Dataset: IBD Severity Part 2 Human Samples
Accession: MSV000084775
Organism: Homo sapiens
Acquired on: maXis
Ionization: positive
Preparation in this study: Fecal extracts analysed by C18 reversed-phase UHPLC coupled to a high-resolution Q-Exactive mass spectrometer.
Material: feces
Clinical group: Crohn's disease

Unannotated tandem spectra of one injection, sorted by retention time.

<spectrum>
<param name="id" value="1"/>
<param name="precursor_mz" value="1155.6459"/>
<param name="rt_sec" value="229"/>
<masses>332.1656 341.1490 342.1550 604.2296 812.7808 924.6487 1006.2802 1095.4393 1153.5657 1155.6335</masses>
<heights>55 117 53 56 52 61 66 95 72 999</heights>
</spectrum>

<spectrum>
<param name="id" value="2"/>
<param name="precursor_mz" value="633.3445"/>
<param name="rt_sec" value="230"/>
<masses>133.0855 301.1582 319.1647 343.1660 344.1728 469.2570 630.3298 630.8331 631.3297 633.3383</masses>
<heights>38 32 112 146 53 53 109 84 39 999</heights>
</spectrum>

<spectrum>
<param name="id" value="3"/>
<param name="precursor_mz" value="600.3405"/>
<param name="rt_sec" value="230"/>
<masses>89.0599 133.0861 177.1129 217.1030 261.1313 305.1570 349.1823 393.2129 437.2365 481.2628</masses>
<heights>999 903 328 266 408 329 379 455 480 410</heights>
</spectrum>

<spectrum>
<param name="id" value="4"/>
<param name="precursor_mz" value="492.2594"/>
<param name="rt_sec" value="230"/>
<masses>180.1014 229.1558 263.1405 394.3019 412.3224 413.3273 417.2095 489.2470 490.2379 492.2551</masses>
<heights>112 38 42 41 227 40 37 58 55 999</heights>
</spectrum>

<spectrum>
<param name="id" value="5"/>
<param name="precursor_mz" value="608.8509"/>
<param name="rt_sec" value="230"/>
<masses>89.0598 133.0860 177.1121 261.1317 305.1616 393.2110 437.2365 481.2603 600.3355 600.8344</masses>
<heights>608 999 420 230 222 297 227 234 395 181</heights>
</spectrum>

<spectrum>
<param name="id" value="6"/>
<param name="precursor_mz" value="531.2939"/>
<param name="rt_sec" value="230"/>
<masses>133.0845 180.1017 291.1714 303.1710 453.1240 528.2768 528.7824 529.2200 529.2913 531.2863</masses>
<heights>49 95 38 93 43 71 81 42 69 999</heights>
</spectrum>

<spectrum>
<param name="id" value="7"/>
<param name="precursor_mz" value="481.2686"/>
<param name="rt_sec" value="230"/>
<masses>126.0909 156.0769 180.1021 338.1293 347.1621 349.1400 375.1205 420.2861 466.2927 467.2936</masses>
<heights>195 195 999 174 283 267 177 182 594 369</heights>
</spectrum>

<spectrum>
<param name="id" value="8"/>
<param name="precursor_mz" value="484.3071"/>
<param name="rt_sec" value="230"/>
<masses>110.0728 156.0784 180.1027 345.1494 420.2852 421.2909 438.2974 439.2982 466.2900 484.3035</masses>
<heights>304 239 171 144 294 197 234 134 286 999</heights>
</spectrum>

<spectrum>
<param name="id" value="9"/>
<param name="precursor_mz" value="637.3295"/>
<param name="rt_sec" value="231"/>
<masses>343.1660 344.1736 345.1769 346.1799 469.2573 470.2604 512.2393 513.2437 633.8411 637.3234</masses>
<heights>350 999 214 28 218 61 155 48 39 413</heights>
</spectrum>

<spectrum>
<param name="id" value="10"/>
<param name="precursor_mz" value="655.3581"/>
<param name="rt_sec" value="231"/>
<masses>89.0592 133.0869 177.1120 437.2352 644.3607 652.3418 652.8437 653.3405 653.8478 655.3508</masses>
<heights>21 29 35 20 21 200 76 55 37 999</heights>
</spectrum>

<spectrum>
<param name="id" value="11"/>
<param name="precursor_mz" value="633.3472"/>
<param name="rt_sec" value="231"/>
<masses>89.0599 133.0862 343.1674 344.1740 469.2579 512.2388 630.3281 630.8327 631.3331 633.3386</masses>
<heights>43 50 65 217 204 134 146 109 44 999</heights>
</spectrum>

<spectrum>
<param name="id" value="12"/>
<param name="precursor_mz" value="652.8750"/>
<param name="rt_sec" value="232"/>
<masses>89.0604 133.0849 177.1116 180.1053 305.1568 349.1839 393.2104 437.2386 644.3484 644.8635</masses>
<heights>331 999 323 228 424 394 300 299 261 228</heights>
</spectrum>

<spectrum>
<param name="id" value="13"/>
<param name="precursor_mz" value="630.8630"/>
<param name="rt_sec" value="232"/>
<masses>89.0599 133.0862 177.1132 261.1325 287.1500 305.1570 393.2101 437.2379 481.2620 622.3459</masses>
<heights>585 999 347 182 165 170 205 193 139 260</heights>
</spectrum>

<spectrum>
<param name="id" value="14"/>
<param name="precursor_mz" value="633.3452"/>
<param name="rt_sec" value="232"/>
<masses>89.0598 133.0859 177.1137 344.1740 469.2581 512.2377 630.3296 630.8309 631.3342 633.3381</masses>
<heights>32 47 19 32 25 16 131 101 44 999</heights>
</spectrum>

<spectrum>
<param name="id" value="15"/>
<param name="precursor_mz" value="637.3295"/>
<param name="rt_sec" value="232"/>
<masses>343.1664 344.1739 345.1759 469.2583 512.2397 633.3405 633.8397 634.3414 634.8463 637.3229</masses>
<heights>293 872 205 179 155 87 999 644 197 404</heights>
</spectrum>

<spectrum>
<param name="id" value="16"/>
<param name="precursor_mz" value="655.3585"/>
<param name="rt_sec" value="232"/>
<masses>89.0605 131.0723 133.0868 177.1126 327.1989 652.3434 652.8425 653.3035 653.3460 655.3511</masses>
<heights>83 27 136 87 30 163 121 47 96 999</heights>
</spectrum>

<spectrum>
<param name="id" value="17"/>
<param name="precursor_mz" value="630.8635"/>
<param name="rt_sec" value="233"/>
<masses>89.0592 133.0860 177.1122 287.1481 305.1586 349.1837 437.2383 481.2629 622.3466 622.8488</masses>
<heights>523 999 455 240 313 350 230 240 475 249</heights>
</spectrum>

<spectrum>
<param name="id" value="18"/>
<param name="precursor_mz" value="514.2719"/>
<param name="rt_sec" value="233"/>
<masses>159.0945 180.1042 229.1546 284.2015 303.1748 447.1030 511.2597 512.2062 512.2791 514.2680</masses>
<heights>29 56 114 33 34 36 59 49 82 999</heights>
</spectrum>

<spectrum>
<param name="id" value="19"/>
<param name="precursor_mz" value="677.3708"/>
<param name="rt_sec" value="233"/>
<masses>89.0589 133.0859 349.1863 393.2054 437.2344 674.3568 674.8607 675.2571 675.3546 677.3649</masses>
<heights>26 48 30 35 20 174 112 19 43 999</heights>
</spectrum>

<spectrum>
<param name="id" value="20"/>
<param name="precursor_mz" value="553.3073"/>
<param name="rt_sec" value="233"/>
<masses>89.0601 133.0838 180.1052 229.1553 303.1712 325.1519 328.2221 532.2666 551.3036 553.2995</masses>
<heights>116 127 209 535 135 224 123 127 123 999</heights>
</spectrum>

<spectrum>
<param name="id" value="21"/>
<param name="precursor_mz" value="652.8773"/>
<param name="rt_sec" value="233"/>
<masses>89.0599 133.0863 175.0959 177.1125 195.1234 283.1805 287.1455 305.1589 327.2041 349.1855</masses>
<heights>601 999 156 635 170 153 191 175 196 165</heights>
</spectrum>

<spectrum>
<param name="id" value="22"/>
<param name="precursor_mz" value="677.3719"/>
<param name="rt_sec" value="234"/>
<masses>89.0598 133.0869 177.1129 261.1287 393.2162 674.3544 674.8552 675.3563 675.8583 677.3638</masses>
<heights>31 60 20 23 28 136 99 48 25 999</heights>
</spectrum>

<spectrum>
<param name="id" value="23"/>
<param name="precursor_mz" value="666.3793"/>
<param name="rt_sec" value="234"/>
<masses>89.0603 133.0863 177.1123 357.1422 393.2055 481.2582 633.3336 635.3038 636.3062 663.3389</masses>
<heights>369 680 393 335 319 347 339 999 409 402</heights>
</spectrum>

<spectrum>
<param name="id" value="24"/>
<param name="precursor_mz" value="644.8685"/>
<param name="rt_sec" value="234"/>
<masses>89.0597 133.0865 177.1116 261.1339 333.0636 334.0664 335.0591 349.1862 393.2128 481.2603</masses>
<heights>137 176 64 47 999 158 57 49 47 64</heights>
</spectrum>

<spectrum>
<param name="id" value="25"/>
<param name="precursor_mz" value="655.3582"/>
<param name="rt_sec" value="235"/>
<masses>89.0604 133.0856 177.1120 349.1833 644.3633 652.3419 652.8446 653.3438 653.8511 655.3515</masses>
<heights>31 60 25 20 18 141 87 39 21 999</heights>
</spectrum>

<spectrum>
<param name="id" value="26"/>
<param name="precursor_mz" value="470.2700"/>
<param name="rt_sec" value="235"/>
<masses>110.0712 126.0909 156.0775 166.0867 180.1027 285.1616 344.1733 345.1817 346.1841 470.2663</masses>
<heights>137 65 169 192 91 87 78 999 260 314</heights>
</spectrum>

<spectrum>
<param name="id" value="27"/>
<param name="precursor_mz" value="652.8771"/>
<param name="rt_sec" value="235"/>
<masses>89.0593 133.0859 177.1136 217.1063 261.1332 305.1594 349.1841 393.2087 525.2883 644.3610</masses>
<heights>797 999 431 187 219 258 303 185 192 231</heights>
</spectrum>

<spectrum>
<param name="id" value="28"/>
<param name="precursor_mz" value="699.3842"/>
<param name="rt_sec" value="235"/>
<masses>89.0607 133.0860 177.1138 287.1466 688.3834 696.3671 696.8672 697.3672 697.8825 699.3776</masses>
<heights>31 78 30 27 36 188 112 65 27 999</heights>
</spectrum>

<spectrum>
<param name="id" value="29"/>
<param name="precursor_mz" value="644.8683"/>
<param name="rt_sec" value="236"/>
<masses>89.0599 133.0867 177.1132 305.1573 333.0629 349.1862 393.2111 437.2371 481.2605 525.2874</masses>
<heights>279 919 374 264 999 258 202 278 335 217</heights>
</spectrum>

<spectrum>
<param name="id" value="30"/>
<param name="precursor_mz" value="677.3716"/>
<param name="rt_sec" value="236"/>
<masses>89.0598 133.0867 177.1122 349.1851 481.2612 666.3743 674.3550 674.8578 675.3618 677.3636</masses>
<heights>42 61 29 21 17 17 141 120 49 999</heights>
</spectrum>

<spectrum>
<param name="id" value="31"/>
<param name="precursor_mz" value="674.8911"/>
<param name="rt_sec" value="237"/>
<masses>89.0600 133.0861 177.1109 261.1345 287.1497 349.1842 481.2614 525.2866 666.3724 666.8779</masses>
<heights>622 999 452 195 185 240 172 287 346 224</heights>
</spectrum>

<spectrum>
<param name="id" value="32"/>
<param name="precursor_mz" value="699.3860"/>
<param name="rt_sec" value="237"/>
<masses>89.0599 133.0861 177.1128 199.0983 283.1744 419.2264 696.3692 696.8720 697.3706 699.3760</masses>
<heights>47 215 105 34 34 40 185 117 66 999</heights>
</spectrum>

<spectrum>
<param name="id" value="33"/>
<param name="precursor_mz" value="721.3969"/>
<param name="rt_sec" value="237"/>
<masses>133.0859 305.1584 349.1823 481.2595 710.4059 718.3810 718.8910 719.3864 719.8770 721.3902</masses>
<heights>72 26 30 27 29 119 116 43 26 999</heights>
</spectrum>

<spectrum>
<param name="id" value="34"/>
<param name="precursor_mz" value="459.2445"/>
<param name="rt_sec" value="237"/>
<masses>126.0907 133.0869 166.0862 180.1029 261.1282 333.1421 414.3072 457.2344 457.3052 459.2377</masses>
<heights>268 243 161 694 159 264 181 555 201 999</heights>
</spectrum>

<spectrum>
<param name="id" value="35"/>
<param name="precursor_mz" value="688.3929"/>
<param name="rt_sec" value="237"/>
<masses>89.0605 133.0859 177.1125 261.1341 305.1568 321.1824 349.1842 375.2023 437.2379 481.2654</masses>
<heights>608 999 431 251 254 202 278 190 250 336</heights>
</spectrum>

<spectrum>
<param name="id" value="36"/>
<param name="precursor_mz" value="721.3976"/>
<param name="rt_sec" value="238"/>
<masses>89.0599 133.0858 177.1130 261.1367 710.4088 718.3804 718.8815 719.3932 719.8911 721.3908</masses>
<heights>82 140 56 36 46 124 93 72 36 999</heights>
</spectrum>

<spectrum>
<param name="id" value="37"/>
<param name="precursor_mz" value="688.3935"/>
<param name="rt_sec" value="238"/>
<masses>89.0595 133.0861 177.1120 261.1315 305.1591 331.1749 349.1839 393.2106 437.2352 481.2594</masses>
<heights>719 999 531 193 275 191 274 240 231 214</heights>
</spectrum>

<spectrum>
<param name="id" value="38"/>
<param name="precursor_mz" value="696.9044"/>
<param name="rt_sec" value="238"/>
<masses>89.0601 133.0863 177.1133 221.1399 349.1873 393.2078 525.2905 688.3853 688.8915 689.3900</masses>
<heights>395 999 305 219 174 150 147 480 330 213</heights>
</spectrum>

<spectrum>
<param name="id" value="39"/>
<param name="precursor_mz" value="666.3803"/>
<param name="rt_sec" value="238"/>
<masses>89.0593 133.0879 177.1137 305.1592 343.1628 344.1665 349.1833 393.2119 481.2614 663.3420</masses>
<heights>143 165 71 62 999 279 84 89 64 97</heights>
</spectrum>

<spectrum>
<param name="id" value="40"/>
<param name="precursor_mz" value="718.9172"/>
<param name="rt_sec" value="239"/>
<masses>89.0597 133.0863 177.1141 243.1247 321.1833 349.1821 472.2099 710.4023 715.3575 717.3132</masses>
<heights>543 999 374 137 185 162 284 164 137 122</heights>
</spectrum>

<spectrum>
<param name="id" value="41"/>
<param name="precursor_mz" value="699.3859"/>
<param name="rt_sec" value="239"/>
<masses>89.0599 133.0862 177.1122 437.2373 481.2619 688.3903 696.3707 696.8724 697.3751 699.3759</masses>
<heights>61 98 53 27 26 30 112 91 41 999</heights>
</spectrum>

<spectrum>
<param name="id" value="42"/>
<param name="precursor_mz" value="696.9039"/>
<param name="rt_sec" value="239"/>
<masses>89.0604 133.0861 177.1115 261.1338 283.1758 327.2033 393.2106 481.2614 688.3843 688.8915</masses>
<heights>479 999 393 120 186 121 133 186 184 149</heights>
</spectrum>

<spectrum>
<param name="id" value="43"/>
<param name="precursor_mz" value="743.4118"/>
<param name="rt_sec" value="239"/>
<masses>89.0600 133.0856 177.1132 349.1802 393.2122 732.4111 740.3923 740.9025 741.3918 743.4032</masses>
<heights>38 143 82 41 52 38 163 104 82 999</heights>
</spectrum>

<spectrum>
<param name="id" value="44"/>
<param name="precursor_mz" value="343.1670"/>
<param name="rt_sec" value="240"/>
<masses>81.0699 91.0559 136.0754 150.0362 150.0910 162.0867 184.2063 188.1666 216.1989 260.0752</masses>
<heights>671 613 539 649 707 539 999 824 525 561</heights>
</spectrum>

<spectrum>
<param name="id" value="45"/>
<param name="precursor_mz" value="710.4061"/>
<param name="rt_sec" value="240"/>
<masses>89.0599 133.0860 177.1130 261.1316 287.1480 305.1570 349.1860 437.2342 481.2585 710.3992</masses>
<heights>523 999 628 247 196 189 281 286 275 585</heights>
</spectrum>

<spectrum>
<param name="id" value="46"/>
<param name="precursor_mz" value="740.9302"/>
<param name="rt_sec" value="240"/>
<masses>89.0592 133.0867 177.1140 305.1581 349.1844 371.2265 375.2075 481.2592 732.8986 739.3120</masses>
<heights>419 999 458 163 161 157 148 154 189 188</heights>
</spectrum>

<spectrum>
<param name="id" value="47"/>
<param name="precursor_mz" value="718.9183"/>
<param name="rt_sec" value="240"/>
<masses>89.0601 133.0862 177.1119 261.1319 305.1588 393.2133 481.2690 710.3988 710.9048 711.4020</masses>
<heights>589 999 616 205 343 210 251 515 377 299</heights>
</spectrum>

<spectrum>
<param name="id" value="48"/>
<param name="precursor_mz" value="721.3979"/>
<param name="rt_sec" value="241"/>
<masses>89.0598 133.0862 177.1138 393.2113 437.2381 710.4009 718.3801 718.8856 719.3892 721.3907</masses>
<heights>46 71 41 21 26 31 140 123 48 999</heights>
</spectrum>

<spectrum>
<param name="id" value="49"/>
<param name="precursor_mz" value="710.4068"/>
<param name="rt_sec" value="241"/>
<masses>89.0594 133.0864 177.1130 287.1501 305.1593 349.1834 393.2112 437.2350 481.2651 525.2880</masses>
<heights>705 999 538 275 267 383 311 350 346 272</heights>
</spectrum>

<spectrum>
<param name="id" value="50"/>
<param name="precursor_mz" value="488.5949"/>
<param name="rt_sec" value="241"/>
<masses>133.0857 177.1126 345.1473 393.2062 437.2360 474.3600 481.2607 486.5827 486.9202 488.5894</masses>
<heights>125 115 267 190 133 254 192 389 345 999</heights>
</spectrum>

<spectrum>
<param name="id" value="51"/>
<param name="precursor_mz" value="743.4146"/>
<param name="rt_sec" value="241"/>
<masses>89.0602 133.0865 177.1118 327.1970 331.1730 732.4111 732.9157 740.3945 740.8996 741.3968</masses>
<heights>227 999 532 160 161 206 159 763 573 438</heights>
</spectrum>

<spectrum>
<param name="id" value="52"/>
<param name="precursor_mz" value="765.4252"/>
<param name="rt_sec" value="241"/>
<masses>89.0598 133.0855 177.1133 303.1724 393.2096 754.9259 762.4047 762.9191 763.4053 765.4181</masses>
<heights>60 136 80 58 70 81 169 121 57 999</heights>
</spectrum>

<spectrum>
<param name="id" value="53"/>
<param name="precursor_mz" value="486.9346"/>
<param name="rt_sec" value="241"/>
<masses>133.0868 180.0992 301.1523 345.1460 346.1448 359.1600 393.2089 437.2347 481.2680 485.2514</masses>
<heights>249 174 168 577 171 999 181 306 360 168</heights>
</spectrum>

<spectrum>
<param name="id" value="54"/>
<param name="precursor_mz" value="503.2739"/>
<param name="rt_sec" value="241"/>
<masses>89.0593 133.0869 180.1025 202.0687 305.1561 393.2122 437.2341 481.2654 501.2603 501.5922</masses>
<heights>670 405 324 293 240 404 323 214 999 345</heights>
</spectrum>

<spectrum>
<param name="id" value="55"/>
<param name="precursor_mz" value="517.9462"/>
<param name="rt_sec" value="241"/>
<masses>89.0607 168.1044 180.1016 305.1572 349.1819 393.2119 481.2566 515.9329 516.2683 517.9387</masses>
<heights>154 124 194 154 131 193 240 574 509 999</heights>
</spectrum>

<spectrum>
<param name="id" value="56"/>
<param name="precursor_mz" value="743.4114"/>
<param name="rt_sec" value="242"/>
<masses>89.0600 133.0852 177.1126 732.4120 732.9163 740.3927 740.9007 741.4030 741.9053 743.4031</masses>
<heights>40 67 38 34 24 121 112 67 28 999</heights>
</spectrum>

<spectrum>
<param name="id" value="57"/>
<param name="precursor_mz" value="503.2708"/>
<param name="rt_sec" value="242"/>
<masses>89.0594 133.0838 166.0877 333.1820 349.1861 437.2352 481.2622 501.2603 501.5941 503.2664</masses>
<heights>61 90 45 192 48 102 136 315 361 999</heights>
</spectrum>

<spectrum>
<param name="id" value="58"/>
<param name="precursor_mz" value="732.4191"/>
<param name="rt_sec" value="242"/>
<masses>89.0599 133.0864 177.1136 261.1296 349.1856 393.2083 437.2407 481.2644 525.2867 732.4097</masses>
<heights>611 999 476 190 207 261 241 244 218 279</heights>
</spectrum>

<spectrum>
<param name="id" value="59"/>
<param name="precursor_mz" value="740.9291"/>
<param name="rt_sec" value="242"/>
<masses>89.0601 133.0860 177.1128 221.1376 305.1541 349.1841 415.2551 481.2576 732.4106 732.9104</masses>
<heights>586 999 478 206 220 227 197 234 593 430</heights>
</spectrum>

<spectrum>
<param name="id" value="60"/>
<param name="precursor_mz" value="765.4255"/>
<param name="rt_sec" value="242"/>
<masses>89.0596 133.0862 177.1123 331.1767 393.2092 762.4069 762.9086 763.3397 763.4149 765.4164</masses>
<heights>108 240 141 48 53 105 119 48 86 999</heights>
</spectrum>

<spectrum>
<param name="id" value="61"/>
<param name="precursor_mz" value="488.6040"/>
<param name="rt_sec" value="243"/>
<masses>89.0606 133.0854 180.1031 305.1519 345.1456 393.2066 437.2368 468.2134 474.3611 475.3661</masses>
<heights>151 199 231 161 328 127 128 119 999 178</heights>
</spectrum>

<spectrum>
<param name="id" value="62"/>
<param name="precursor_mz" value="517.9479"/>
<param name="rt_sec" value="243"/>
<masses>89.0602 133.0882 303.1715 305.1597 393.2091 437.2383 481.2614 500.2762 515.9368 516.2728</masses>
<heights>389 455 261 231 404 304 323 229 999 525</heights>
</spectrum>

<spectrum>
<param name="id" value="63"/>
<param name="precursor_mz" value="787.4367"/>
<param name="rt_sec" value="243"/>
<masses>89.0612 133.0871 177.1126 291.1721 393.2118 776.4394 784.4246 784.9267 785.4237 787.4299</masses>
<heights>66 81 72 81 46 76 94 128 120 999</heights>
</spectrum>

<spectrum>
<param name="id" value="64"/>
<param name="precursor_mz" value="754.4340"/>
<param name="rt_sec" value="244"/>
<masses>89.0594 133.0856 177.1128 217.1050 305.1556 349.1843 393.2117 437.2332 481.2623 751.3761</masses>
<heights>492 999 716 265 314 382 312 256 337 337</heights>
</spectrum>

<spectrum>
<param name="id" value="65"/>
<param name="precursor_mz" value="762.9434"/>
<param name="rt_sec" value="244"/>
<masses>89.0594 133.0868 177.1129 221.1387 393.2104 437.2327 569.3143 754.4241 754.9304 755.4288</masses>
<heights>743 999 658 193 255 214 219 924 471 327</heights>
</spectrum>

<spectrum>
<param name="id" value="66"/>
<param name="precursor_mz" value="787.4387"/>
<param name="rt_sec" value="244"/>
<masses>89.0601 133.0858 177.1120 481.2591 776.4363 784.3688 784.4233 784.9338 785.4339 787.4313</masses>
<heights>76 285 163 64 70 63 141 101 98 999</heights>
</spectrum>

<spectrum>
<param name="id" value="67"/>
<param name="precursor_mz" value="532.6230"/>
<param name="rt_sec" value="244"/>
<masses>89.0591 133.0858 177.1117 180.1036 437.2405 481.2657 525.2894 530.6100 530.9476 532.6153</masses>
<heights>234 258 145 301 208 235 236 598 224 999</heights>
</spectrum>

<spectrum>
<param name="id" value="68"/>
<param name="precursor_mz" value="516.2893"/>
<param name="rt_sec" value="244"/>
<masses>89.0606 133.0849 180.1031 271.1465 287.1451 393.2142 437.2350 481.2633 500.2766 514.2231</masses>
<heights>576 816 551 701 472 718 999 935 857 472</heights>
</spectrum>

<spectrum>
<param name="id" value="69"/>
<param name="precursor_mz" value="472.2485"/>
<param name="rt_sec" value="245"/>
<masses>124.0757 156.0764 162.0921 168.0664 180.1026 181.1054 303.1707 347.1613 348.1691 469.3135</masses>
<heights>50 31 34 45 999 118 111 106 49 33</heights>
</spectrum>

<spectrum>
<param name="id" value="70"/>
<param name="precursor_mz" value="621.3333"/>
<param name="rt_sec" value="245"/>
<masses>373.1768 374.1805 464.2195 465.2269 466.2325 467.2372 468.2483 477.9890 540.0065 589.3049</masses>
<heights>999 278 343 434 454 228 224 317 872 245</heights>
</spectrum>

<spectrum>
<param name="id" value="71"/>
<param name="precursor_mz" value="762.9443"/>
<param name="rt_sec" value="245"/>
<masses>89.0595 133.0865 177.1130 221.1408 243.1248 327.2035 371.2272 419.2269 754.4271 755.4289</masses>
<heights>372 999 555 165 143 143 150 161 271 142</heights>
</spectrum>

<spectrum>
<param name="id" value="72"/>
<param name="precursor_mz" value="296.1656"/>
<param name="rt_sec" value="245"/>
<masses>96.0798 110.0611 124.0764 125.0837 136.0755 164.0711 170.0809 211.1234 285.1619 286.1677</masses>
<heights>267 390 999 585 178 356 147 237 270 109</heights>
</spectrum>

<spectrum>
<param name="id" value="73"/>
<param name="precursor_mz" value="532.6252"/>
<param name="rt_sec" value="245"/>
<masses>89.0606 133.0881 239.1029 305.1549 393.2066 437.2368 481.2594 525.2836 530.6146 530.9481</masses>
<heights>334 331 794 214 271 289 343 274 999 522</heights>
</spectrum>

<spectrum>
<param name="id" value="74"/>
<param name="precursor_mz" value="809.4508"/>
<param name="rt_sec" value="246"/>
<masses>89.0612 133.0868 177.1116 327.2006 798.9410 806.4391 806.9529 807.3428 807.4509 809.4420</masses>
<heights>75 243 139 62 99 97 154 65 134 999</heights>
</spectrum>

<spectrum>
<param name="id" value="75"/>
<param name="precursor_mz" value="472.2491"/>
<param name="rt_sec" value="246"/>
<masses>124.0750 124.1136 168.0664 180.1026 181.1063 303.1716 304.1761 345.1414 347.1611 348.1628</masses>
<heights>83 18 86 999 101 98 24 20 182 42</heights>
</spectrum>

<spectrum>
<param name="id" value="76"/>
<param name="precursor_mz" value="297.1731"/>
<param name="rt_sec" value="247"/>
<masses>83.0854 110.0598 124.0757 126.0914 136.0760 164.0711 211.1238 271.1435 285.1604 286.1613</masses>
<heights>342 269 324 634 184 323 180 239 999 177</heights>
</spectrum>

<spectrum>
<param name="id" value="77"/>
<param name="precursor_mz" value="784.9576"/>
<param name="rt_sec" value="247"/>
<masses>89.0599 133.0866 177.1117 265.1666 283.1757 291.1718 349.1830 593.3307 594.3428 607.3129</masses>
<heights>416 999 599 220 271 681 192 324 190 454</heights>
</spectrum>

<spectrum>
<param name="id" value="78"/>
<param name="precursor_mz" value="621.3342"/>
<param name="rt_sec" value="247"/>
<masses>344.1734 373.1764 466.2340 467.2394 468.2496 498.2600 499.2672 540.0054 591.3188 593.3339</masses>
<heights>273 492 999 318 959 171 403 400 399 577</heights>
</spectrum>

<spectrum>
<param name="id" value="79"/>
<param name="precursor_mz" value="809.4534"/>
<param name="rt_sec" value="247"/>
<masses>89.0590 133.0856 177.1099 593.3307 798.4521 798.9576 806.4319 806.9423 807.4488 809.4448</masses>
<heights>58 101 65 108 96 96 149 135 83 999</heights>
</spectrum>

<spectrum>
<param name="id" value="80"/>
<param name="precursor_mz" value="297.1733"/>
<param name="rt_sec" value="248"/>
<masses>83.0854 110.0600 124.0759 125.0832 126.0912 164.0715 211.1257 283.1454 285.1609 286.1602</masses>
<heights>324 219 524 316 585 255 191 185 999 284</heights>
</spectrum>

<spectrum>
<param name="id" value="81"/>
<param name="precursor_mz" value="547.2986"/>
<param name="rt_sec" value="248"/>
<masses>89.0591 133.0855 177.1137 180.1028 349.1874 437.2341 481.2584 545.2888 545.6241 547.2926</masses>
<heights>283 259 193 388 256 245 208 458 457 999</heights>
</spectrum>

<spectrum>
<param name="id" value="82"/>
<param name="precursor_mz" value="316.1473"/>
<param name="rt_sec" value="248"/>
<masses>83.0854 98.0591 110.0607 124.0777 125.0826 126.0911 134.0944 236.0622 255.1134 256.0719</masses>
<heights>684 289 363 692 665 999 299 350 462 318</heights>
</spectrum>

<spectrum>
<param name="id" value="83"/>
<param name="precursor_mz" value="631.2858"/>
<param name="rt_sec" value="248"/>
<masses>180.1017 383.1291 401.1377 506.1965 507.1988 508.2138 509.2153 524.2014 595.3409 622.0261</masses>
<heights>193 313 509 686 249 999 291 229 230 182</heights>
</spectrum>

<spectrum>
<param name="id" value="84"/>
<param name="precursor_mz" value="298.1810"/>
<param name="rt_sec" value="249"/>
<masses>83.0858 124.0753 126.0913 166.0870 178.0851 180.0990 271.1460 272.1546 285.1604 286.1624</masses>
<heights>804 379 942 495 218 288 166 277 999 205</heights>
</spectrum>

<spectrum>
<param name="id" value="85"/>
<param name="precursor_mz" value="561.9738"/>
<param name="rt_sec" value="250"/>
<masses>89.0593 133.0855 177.1145 437.2327 481.2616 525.2908 559.3264 559.9618 560.2946 561.9661</masses>
<heights>183 277 107 118 152 144 90 264 264 999</heights>
</spectrum>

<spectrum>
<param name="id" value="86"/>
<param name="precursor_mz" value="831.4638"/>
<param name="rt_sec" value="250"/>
<masses>133.0873 177.1113 180.1018 303.1690 304.1749 528.1812 529.1841 595.3452 828.9750 831.4564</masses>
<heights>292 395 282 819 171 403 176 210 199 999</heights>
</spectrum>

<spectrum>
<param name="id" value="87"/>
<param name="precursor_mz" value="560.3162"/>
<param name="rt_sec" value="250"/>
<masses>89.0590 111.0431 133.0861 177.1147 180.1005 199.0970 393.2103 437.2352 481.2644 525.2916</masses>
<heights>696 232 999 330 282 183 263 544 258 296</heights>
</spectrum>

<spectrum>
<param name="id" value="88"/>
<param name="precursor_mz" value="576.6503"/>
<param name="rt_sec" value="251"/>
<masses>89.0599 133.0853 177.1153 180.1051 437.2347 525.2918 569.3094 574.6370 574.9739 576.6436</masses>
<heights>97 161 98 87 98 92 116 317 270 999</heights>
</spectrum>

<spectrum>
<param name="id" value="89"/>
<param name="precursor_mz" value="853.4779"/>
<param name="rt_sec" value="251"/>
<masses>133.0869 177.1083 550.1567 552.1814 649.4606 850.4600 850.9695 851.4944 851.5558 853.4687</masses>
<heights>178 93 109 144 100 145 162 143 108 999</heights>
</spectrum>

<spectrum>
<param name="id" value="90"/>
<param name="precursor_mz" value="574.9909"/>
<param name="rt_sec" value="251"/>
<masses>133.0860 166.0877 177.1121 305.1547 393.2109 437.2414 481.2646 525.2886 569.3228 573.2752</masses>
<heights>999 334 581 338 354 265 434 647 551 323</heights>
</spectrum>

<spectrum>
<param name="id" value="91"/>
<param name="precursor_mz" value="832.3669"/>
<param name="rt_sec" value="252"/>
<masses>124.0766 180.1020 181.1034 303.1713 304.1733 305.1864 528.1787 530.1941 531.2020 832.3580</masses>
<heights>37 533 60 999 187 45 40 137 59 33</heights>
</spectrum>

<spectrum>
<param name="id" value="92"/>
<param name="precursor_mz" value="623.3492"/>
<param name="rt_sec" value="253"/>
<masses>344.1723 466.2340 467.2414 468.2491 469.2527 477.9897 540.0063 558.0167 591.3182 593.3350</masses>
<heights>242 952 552 986 244 393 999 352 485 639</heights>
</spectrum>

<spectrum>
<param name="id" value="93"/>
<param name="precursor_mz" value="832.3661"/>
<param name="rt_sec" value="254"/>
<masses>86.0968 180.1024 181.1048 301.1552 303.1709 304.1744 305.1803 530.1956 531.1944 832.3651</masses>
<heights>37 509 43 42 999 123 49 173 47 47</heights>
</spectrum>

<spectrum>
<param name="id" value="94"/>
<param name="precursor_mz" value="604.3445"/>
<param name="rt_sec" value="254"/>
<masses>89.0593 133.0869 177.1119 180.1030 299.1370 301.1555 303.1725 315.1345 482.2278 569.3118</masses>
<heights>247 219 197 290 149 149 847 999 579 157</heights>
</spectrum>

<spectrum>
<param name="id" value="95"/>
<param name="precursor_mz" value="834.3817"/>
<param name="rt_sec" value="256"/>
<masses>180.1023 181.1057 303.1718 304.1708 305.1859 528.1821 530.1957 531.1978 532.2069 834.3746</masses>
<heights>999 82 259 52 231 42 346 80 39 27</heights>
</spectrum>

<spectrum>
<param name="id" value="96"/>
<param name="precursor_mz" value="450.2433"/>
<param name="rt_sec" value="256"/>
<masses>110.0719 156.0778 255.2129 265.1320 310.1325 325.1558 326.1583 406.3087 430.3299 431.3333</masses>
<heights>220 99 80 48 97 999 241 66 343 157</heights>
</spectrum>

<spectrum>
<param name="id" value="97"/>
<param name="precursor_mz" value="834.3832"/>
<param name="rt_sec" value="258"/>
<masses>180.1023 181.1064 303.1717 305.1859 306.1891 528.1777 530.1961 531.1947 532.2014 834.3708</masses>
<heights>999 147 36 277 62 22 325 78 30 24</heights>
</spectrum>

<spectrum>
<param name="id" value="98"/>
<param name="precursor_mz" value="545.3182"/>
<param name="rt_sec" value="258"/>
<masses>271.1451 272.1500 297.1605 298.1658 406.2146 419.2208 420.2280 421.2361 422.2415 545.3131</masses>
<heights>252 82 327 209 133 132 338 999 309 242</heights>
</spectrum>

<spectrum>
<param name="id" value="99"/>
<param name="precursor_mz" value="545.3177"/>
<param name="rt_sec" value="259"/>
<masses>271.1450 272.1506 297.1602 298.1659 406.2140 419.2196 420.2289 421.2359 422.2411 545.3105</masses>
<heights>274 86 418 304 157 159 270 999 354 197</heights>
</spectrum>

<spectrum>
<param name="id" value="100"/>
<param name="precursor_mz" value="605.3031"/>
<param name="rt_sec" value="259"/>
<masses>180.1026 299.1425 301.1546 303.1693 313.1167 315.1349 316.1388 317.1496 480.2113 482.2302</masses>
<heights>808 128 487 296 252 999 227 797 138 169</heights>
</spectrum>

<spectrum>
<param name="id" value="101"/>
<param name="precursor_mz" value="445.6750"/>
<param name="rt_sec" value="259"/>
<masses>128.0691 180.0992 301.1415 321.1443 343.1660 428.3148 429.3171 430.3323 431.3329 443.2139</masses>
<heights>105 62 58 65 72 599 188 999 230 62</heights>
</spectrum>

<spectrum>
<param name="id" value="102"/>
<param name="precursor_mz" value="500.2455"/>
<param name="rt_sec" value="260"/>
<masses>180.1013 301.1255 303.1323 345.1433 346.1494 347.2711 363.1562 364.1619 378.1037 497.2763</masses>
<heights>186 84 104 999 233 79 427 176 106 111</heights>
</spectrum>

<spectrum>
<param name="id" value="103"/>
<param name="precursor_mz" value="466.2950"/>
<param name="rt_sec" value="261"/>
<masses>97.1008 110.0724 152.0572 156.0768 180.1055 327.1349 345.1438 346.1468 420.2883 463.2680</masses>
<heights>49 101 54 102 65 66 999 67 72 59</heights>
</spectrum>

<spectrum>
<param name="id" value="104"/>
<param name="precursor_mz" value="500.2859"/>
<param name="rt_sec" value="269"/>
<masses>124.0776 126.0920 159.1162 168.1006 180.1033 345.1400 380.3316 381.3361 382.3412 500.2805</masses>
<heights>37 29 35 29 64 38 985 197 45 999</heights>
</spectrum>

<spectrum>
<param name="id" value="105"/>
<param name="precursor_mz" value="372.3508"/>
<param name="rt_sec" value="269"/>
<masses>96.0828 105.0683 107.0849 119.0879 184.2071 216.1953 220.1331 248.1270 355.2621 372.3473</masses>
<heights>67 57 56 108 79 104 65 150 61 999</heights>
</spectrum>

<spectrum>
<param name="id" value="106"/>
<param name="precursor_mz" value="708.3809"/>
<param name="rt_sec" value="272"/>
<masses>180.1015 458.2101 459.2142 524.2819 525.2819 583.2963 584.3017 585.3026 706.3588 708.3765</masses>
<heights>55 292 159 67 81 55 154 118 227 999</heights>
</spectrum>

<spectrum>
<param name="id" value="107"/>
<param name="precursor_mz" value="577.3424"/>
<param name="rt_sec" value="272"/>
<masses>329.1863 330.1913 420.2301 421.2368 422.2446 423.2495 424.2573 545.3137 547.3285 577.3378</masses>
<heights>999 153 356 382 464 299 110 141 150 104</heights>
</spectrum>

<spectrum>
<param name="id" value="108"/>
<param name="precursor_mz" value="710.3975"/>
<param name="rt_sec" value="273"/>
<masses>180.1021 293.1277 458.2002 459.2120 585.3073 586.3120 587.3019 707.3650 708.3752 710.3931</masses>
<heights>71 79 104 228 307 107 62 105 683 999</heights>
</spectrum>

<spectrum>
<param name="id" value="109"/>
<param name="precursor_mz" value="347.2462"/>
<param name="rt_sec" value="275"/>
<masses>79.0547 81.0693 95.0841 121.0863 133.0997 180.1017 181.1039 222.0439 258.0677 293.2120</masses>
<heights>164 142 188 160 180 999 129 402 355 212</heights>
</spectrum>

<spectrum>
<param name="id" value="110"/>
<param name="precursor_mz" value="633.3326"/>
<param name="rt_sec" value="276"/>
<masses>180.1018 202.0855 204.0636 303.1757 325.1557 327.1658 329.1459 331.1628 347.1590 633.3318</masses>
<heights>344 291 151 144 266 195 659 999 169 187</heights>
</spectrum>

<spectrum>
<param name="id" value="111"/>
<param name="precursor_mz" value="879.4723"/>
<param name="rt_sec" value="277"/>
<masses>463.2090 585.2734 587.2877 588.2875 589.3038 590.3066 591.3145 592.3218 877.4775 879.4599</masses>
<heights>76 79 508 221 999 443 248 64 74 173</heights>
</spectrum>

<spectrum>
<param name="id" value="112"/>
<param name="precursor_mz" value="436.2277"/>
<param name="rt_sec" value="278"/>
<masses>81.0702 124.0759 126.0923 144.0449 145.0476 164.0704 166.0853 180.1051 210.1113 404.1962</masses>
<heights>65 58 60 999 120 57 122 54 53 59</heights>
</spectrum>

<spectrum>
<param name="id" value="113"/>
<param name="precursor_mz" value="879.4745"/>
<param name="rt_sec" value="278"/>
<masses>180.1017 587.2825 588.2925 589.3032 590.3051 591.3156 592.3271 593.3299 877.4355 879.4683</masses>
<heights>92 631 240 999 356 495 108 88 96 225</heights>
</spectrum>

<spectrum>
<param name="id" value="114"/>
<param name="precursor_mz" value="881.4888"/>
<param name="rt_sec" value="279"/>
<masses>466.2350 587.2911 588.2885 589.3035 590.3059 591.3181 592.3179 593.3249 758.4039 879.4578</masses>
<heights>103 290 159 999 262 613 278 94 93 241</heights>
</spectrum>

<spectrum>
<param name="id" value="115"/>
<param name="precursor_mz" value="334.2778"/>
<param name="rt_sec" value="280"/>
<masses>91.0551 92.0575 106.0650 124.0752 224.2038 238.0338 242.2130 243.2135 253.1059 279.0360</masses>
<heights>999 81 70 80 55 59 581 158 66 64</heights>
</spectrum>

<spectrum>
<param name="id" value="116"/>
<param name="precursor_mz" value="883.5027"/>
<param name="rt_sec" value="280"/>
<masses>589.3008 590.3067 591.3167 592.3214 593.3220 633.3286 758.4096 880.4673 881.4771 883.4919</masses>
<heights>272 193 547 219 154 125 113 222 928 999</heights>
</spectrum>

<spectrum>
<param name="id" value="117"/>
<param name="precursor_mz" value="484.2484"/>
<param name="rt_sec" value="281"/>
<masses>126.0933 180.1019 309.1281 345.1437 346.1447 359.1610 360.1643 361.1671 429.2277 447.2299</masses>
<heights>50 63 44 136 40 999 181 41 37 45</heights>
</spectrum>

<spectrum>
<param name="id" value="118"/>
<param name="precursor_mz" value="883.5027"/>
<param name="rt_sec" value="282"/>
<masses>589.3029 590.2995 591.3195 593.3311 633.3288 758.4110 879.4714 880.4755 881.4810 883.4919</masses>
<heights>205 65 176 101 94 100 105 74 999 830</heights>
</spectrum>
